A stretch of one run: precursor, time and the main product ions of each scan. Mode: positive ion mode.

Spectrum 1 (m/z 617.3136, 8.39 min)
#ProductMz	norm. int.
167.0705	0.05
177.0320	0.05
179.0708	0.10
259.0363	0.10
269.1408	0.20
269.9395	0.04
275.0371	0.04
289.9457	0.05
311.9543	0.04
315.1003	0.35
316.1078	0.05
331.0963	0.11
331.9577	0.10
333.1076	0.05
351.9658	0.11
353.9572	0.05
389.1755	0.12
390.1848	0.04
391.9767	0.04
393.9750	0.20
395.9733	0.04
413.9806	0.12
415.9788	0.14
455.9937	0.16
457.9881	0.04
476.0019	0.22
477.9948	0.36
540.0128	1.00
543.2350	0.07
558.0235	0.33
561.2491	0.11
613.4244	0.04
613.9218	0.06
614.4379	0.14
615.4451	0.14
617.3138	0.98

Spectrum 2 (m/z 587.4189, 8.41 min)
#ProductMz	norm. int.
87.0458	0.02
99.0804	0.01
117.0918	0.01
135.1188	0.01
175.1344	0.02
209.0605	0.01
245.1024	0.01
261.1357	0.01
283.2663	0.01
379.2154	0.01
397.2203	0.01
441.3260	0.01
475.9938	0.01
535.3075	0.03
558.0230	0.03
584.4258	0.02
585.4412	0.11
587.4199	1.00

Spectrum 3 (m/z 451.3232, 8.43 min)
#ProductMz	norm. int.
85.0644	0.05
107.0875	0.05
119.0916	0.05
135.1207	0.05
159.1198	0.06
175.1145	0.06
191.1487	0.05
235.2454	0.05
283.2651	0.30
284.2719	0.10
407.3388	0.11
435.3331	0.09
437.3434	0.09
449.3093	0.07
451.3252	1.00

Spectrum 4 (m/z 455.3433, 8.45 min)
#ProductMz	norm. int.
107.0873	0.01
119.0867	0.02
121.1012	0.02
123.1189	0.01
125.0974	0.01
133.0988	0.02
135.1179	0.04
137.1338	0.01
147.1195	0.01
149.0612	0.02
149.1356	0.02
161.1355	0.02
183.1051	0.02
187.1496	0.01
189.1656	0.02
191.1803	0.02
203.1450	0.02
207.1777	0.02
219.1754	0.01
233.1562	0.01
271.2054	0.01
299.1987	0.02
325.2933	0.01
339.2749	0.01
357.2871	0.01
407.3287	0.04
408.3390	0.01
435.3330	0.03
437.3450	0.10
438.3502	0.03
439.3528	0.01
452.3296	0.03
453.2916	0.01
453.3416	0.10
455.3410	1.00

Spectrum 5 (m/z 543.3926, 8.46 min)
#ProductMz	norm. int.
179.0700	0.03
205.0498	0.02
217.1094	0.03
223.0665	0.03
251.0582	0.11
269.0671	0.02
337.1109	0.07
507.3530	0.02
540.3597	0.08
540.4008	0.05
541.4138	0.25
543.3940	1.00

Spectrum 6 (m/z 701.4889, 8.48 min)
#ProductMz	norm. int.
89.0608	0.01
309.2824	0.02
310.2834	0.02
311.2899	0.01
337.1062	0.01
365.1422	0.02
425.3531	0.01
439.3840	0.01
698.4956	0.01
699.4656	0.03
699.5074	0.02
701.4903	1.00

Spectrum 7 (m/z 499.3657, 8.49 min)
#ProductMz	norm. int.
479.3460	0.03
496.3364	0.03
497.3271	0.09
497.3824	0.26
499.3651	1.00

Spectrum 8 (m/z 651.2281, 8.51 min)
#ProductMz	norm. int.
309.2829	0.15
310.2851	0.03
337.1087	1.00
338.1122	0.19

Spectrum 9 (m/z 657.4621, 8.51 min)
#ProductMz	norm. int.
309.2835	0.02
310.2831	0.02
311.2904	0.01
319.1400	0.01
338.1082	0.01
339.1190	0.01
371.2370	0.01
654.4475	0.01
655.4391	0.03
657.4620	1.00

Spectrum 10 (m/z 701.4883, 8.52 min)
#ProductMz	norm. int.
117.0929	0.02
309.2869	0.02
310.2843	0.04
337.1078	0.03
365.1379	0.06
439.3835	0.02
698.4205	0.02
698.4800	0.03
699.4807	0.07
701.4898	1.00

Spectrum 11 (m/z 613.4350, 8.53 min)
#ProductMz	norm. int.
177.1153	0.01
309.2809	0.01
310.2855	0.01
317.1766	0.01
427.3589	0.01
428.3664	0.01
537.3096	0.01
611.3314	0.01
611.4148	0.17
611.9161	0.08
613.4342	1.00

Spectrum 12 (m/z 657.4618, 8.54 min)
#ProductMz	norm. int.
133.0857	0.01
310.2835	0.02
337.1095	0.01
339.1118	0.03
340.1122	0.02
581.3370	0.01
653.9457	0.01
654.3891	0.01
654.4512	0.03
655.4549	0.04
657.4623	1.00

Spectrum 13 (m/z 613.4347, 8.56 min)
#ProductMz	norm. int.
137.1363	0.01
163.0803	0.01
310.2887	0.01
311.2838	0.01
317.1777	0.04
337.1074	0.01
465.3120	0.01
611.2989	0.01
611.4133	0.17
611.9077	0.12
613.4338	1.00

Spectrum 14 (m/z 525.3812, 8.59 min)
#ProductMz	norm. int.
133.0820	0.03
483.3546	0.03
522.6032	0.08
523.3630	0.18
523.6097	0.04
525.3823	1.00

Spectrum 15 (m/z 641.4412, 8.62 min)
#ProductMz	norm. int.
81.0296	0.01
89.0611	0.01
117.0927	0.03
133.0863	0.01
157.1060	0.01
157.1248	0.02
175.1359	0.03
305.1581	0.04
306.1720	0.01
313.2047	0.01
325.1961	0.01
337.1098	0.02
389.2556	0.01
447.2996	0.02
505.3383	0.02
563.3751	0.01
638.4363	0.02
638.9192	0.01
639.4408	0.03
641.4433	1.00

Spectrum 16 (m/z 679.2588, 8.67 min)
#ProductMz	norm. int.
337.1084	0.50
338.1118	0.12
365.1398	1.00
366.1447	0.21
367.1476	0.04

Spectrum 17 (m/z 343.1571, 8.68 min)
#ProductMz	norm. int.
105.0343	1.00
106.0369	0.10
163.0770	0.95
164.0798	0.05
341.2720	0.04

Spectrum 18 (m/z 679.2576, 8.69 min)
#ProductMz	norm. int.
337.1087	0.40
338.1134	0.05
365.1403	1.00
366.1441	0.22
677.4666	0.04

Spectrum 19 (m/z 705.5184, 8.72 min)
#ProductMz	norm. int.
108.0881	0.03
117.0902	0.07
137.1363	0.03
337.1039	0.06
365.1392	1.00
366.1440	0.24
702.4854	0.06
703.4803	0.09
705.5181	0.89

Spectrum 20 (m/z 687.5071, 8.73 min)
#ProductMz	norm. int.
133.0861	0.04
337.1089	0.06
349.1866	0.10
351.0756	0.03
684.4767	0.05
684.9614	0.03
685.4956	0.27
687.5076	1.00

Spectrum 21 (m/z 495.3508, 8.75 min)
#ProductMz	norm. int.
81.0717	0.05
459.3295	0.03
477.3410	0.12
478.3376	0.04
493.3438	0.04
495.3506	1.00

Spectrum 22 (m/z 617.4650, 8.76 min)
#ProductMz	norm. int.
269.9420	0.03
287.9515	0.03
289.9440	0.04
291.9414	0.04
292.9276	0.03
309.9529	0.04
331.9573	0.07
333.9508	0.04
349.9684	0.03
351.9623	0.06
353.9612	0.03
371.9738	0.03
373.9650	0.03
393.9756	0.14
413.9804	0.11
415.9749	0.14
455.9902	0.14
457.9862	0.05
475.9984	0.18
477.9921	0.35
539.9523	0.05
540.0113	0.91
558.0214	0.27
602.0275	0.04
614.4371	0.03
615.4433	0.05
617.4664	1.00

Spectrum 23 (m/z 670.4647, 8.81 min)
#ProductMz	norm. int.
81.0313	0.01
117.0915	0.02
175.1351	0.02
233.1778	0.02
255.1598	0.01
313.2039	0.01
337.1094	0.01
387.2441	0.01
389.2563	0.03
447.2969	0.02
505.3317	0.01
563.3866	0.01
621.4208	0.01
622.4337	0.01
667.3889	0.01
667.4484	0.02
667.5193	0.05
668.3982	0.01
668.4639	0.01
668.5204	0.03
668.9349	0.01
670.4636	1.00

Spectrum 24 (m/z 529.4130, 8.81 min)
#ProductMz	norm. int.
187.1502	0.02
199.1374	0.02
527.3882	0.04
529.4133	1.00

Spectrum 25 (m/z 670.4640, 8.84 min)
#ProductMz	norm. int.
99.0812	0.01
117.0937	0.03
175.1333	0.04
186.1284	0.01
215.1438	0.01
233.1777	0.01
255.1577	0.01
313.1992	0.01
331.2183	0.01
337.1044	0.01
365.1434	0.01
371.2437	0.01
389.2545	0.03
407.2057	0.03
408.2126	0.01
447.2975	0.03
448.2995	0.01
505.3356	0.02
563.3799	0.01
621.4268	0.01
667.4576	0.03
667.5186	0.04
667.9577	0.01
668.4592	0.02
668.5186	0.02
670.4649	1.00

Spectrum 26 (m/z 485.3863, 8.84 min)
#ProductMz	norm. int.
483.3561	0.04
485.3858	1.00

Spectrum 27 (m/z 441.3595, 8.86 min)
#ProductMz	norm. int.
121.1029	0.04
147.1179	0.05
315.0988	0.03
383.3403	0.05
423.3293	0.05
425.3448	0.17
438.5048	0.08
439.3322	0.07
439.3646	0.10
441.3582	1.00

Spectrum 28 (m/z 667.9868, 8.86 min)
#ProductMz	norm. int.
117.0917	0.59
157.1053	0.24
175.1348	0.57
183.1379	0.16
186.1245	0.63
197.1247	0.14
233.1753	0.17
313.1997	0.17
331.2100	0.15
337.1097	0.34
338.1101	0.18
353.0727	0.16
389.2538	0.33
407.2099	0.20
447.3002	0.54
505.3463	0.43
563.3799	0.48
621.4275	0.36
664.4838	0.33
665.4033	0.18
665.4990	1.00
666.4581	0.28

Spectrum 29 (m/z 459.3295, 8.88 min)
#ProductMz	norm. int.
105.0356	0.01
457.3132	0.11
459.3282	1.00

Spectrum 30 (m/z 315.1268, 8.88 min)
#ProductMz	norm. int.
88.0770	0.03
105.0338	0.34
149.0608	1.00
150.0654	0.10
312.3299	0.05
313.3307	0.08

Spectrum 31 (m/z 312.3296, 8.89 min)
#ProductMz	norm. int.
88.0762	0.11
105.0348	0.33
149.0612	1.00
150.0648	0.04
312.3291	0.75

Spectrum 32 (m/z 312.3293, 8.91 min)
#ProductMz	norm. int.
88.0777	0.08
105.0358	0.34
116.9729	0.06
135.0830	0.09
139.9893	0.07
149.0611	1.00
149.0984	0.03
310.3076	0.04
312.3296	0.54

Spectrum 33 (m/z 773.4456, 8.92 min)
#ProductMz	norm. int.
337.1083	0.23
338.1123	0.05
459.3287	1.00
460.3318	0.34
461.3316	0.04

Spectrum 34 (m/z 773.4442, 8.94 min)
#ProductMz	norm. int.
337.1087	0.28
338.1091	0.06
459.3274	1.00
460.3318	0.32
461.3335	0.06

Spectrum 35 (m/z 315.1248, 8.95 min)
#ProductMz	norm. int.
105.0350	0.33
149.0606	1.00
150.0656	0.11
313.3308	0.08

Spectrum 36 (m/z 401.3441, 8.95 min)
#ProductMz	norm. int.
95.0864	0.12
117.9606	0.06
121.1046	0.06
135.0831	0.06
135.1171	0.08
157.1014	0.05
159.1209	0.08
291.2727	0.28
292.2773	0.12
365.3244	0.06
383.3327	0.11
384.3353	0.06
399.3109	1.00
401.3446	0.26

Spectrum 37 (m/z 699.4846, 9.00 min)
#ProductMz	norm. int.
87.0415	0.01
89.0607	0.01
115.0770	0.01
117.0911	0.04
133.0844	0.01
157.1048	0.02
175.1020	0.01
175.1336	0.04
177.1151	0.01
233.1799	0.01
311.3002	0.02
331.2046	0.01
337.1074	0.02
338.1205	0.01
349.1879	0.03
355.2943	0.01
379.3638	0.01
389.2528	0.02
390.2547	0.01
447.2982	0.02
505.3378	0.03
506.3427	0.01
563.3818	0.03
679.4658	0.03
696.4696	0.01
697.4645	0.03
697.5350	0.01
697.9642	0.01
699.4841	1.00

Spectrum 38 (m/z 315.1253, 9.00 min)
#ProductMz	norm. int.
105.0339	0.39
149.0606	1.00
150.0642	0.11

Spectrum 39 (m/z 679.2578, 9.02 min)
#ProductMz	norm. int.
337.1082	0.44
338.1108	0.10
365.1391	1.00
366.1439	0.22
367.1461	0.04

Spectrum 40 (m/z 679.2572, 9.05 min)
#ProductMz	norm. int.
117.0911	0.04
337.1075	0.45
338.1113	0.12
365.1390	1.00
366.1421	0.22
367.1428	0.03

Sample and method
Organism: Homo sapiens
MS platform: maXis
Preparation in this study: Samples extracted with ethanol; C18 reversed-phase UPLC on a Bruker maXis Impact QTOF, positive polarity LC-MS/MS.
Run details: material: oral cavity swab; method: C18 RP-UPLC maXis Impact positive mode; clinical group: healthy late preterm infant
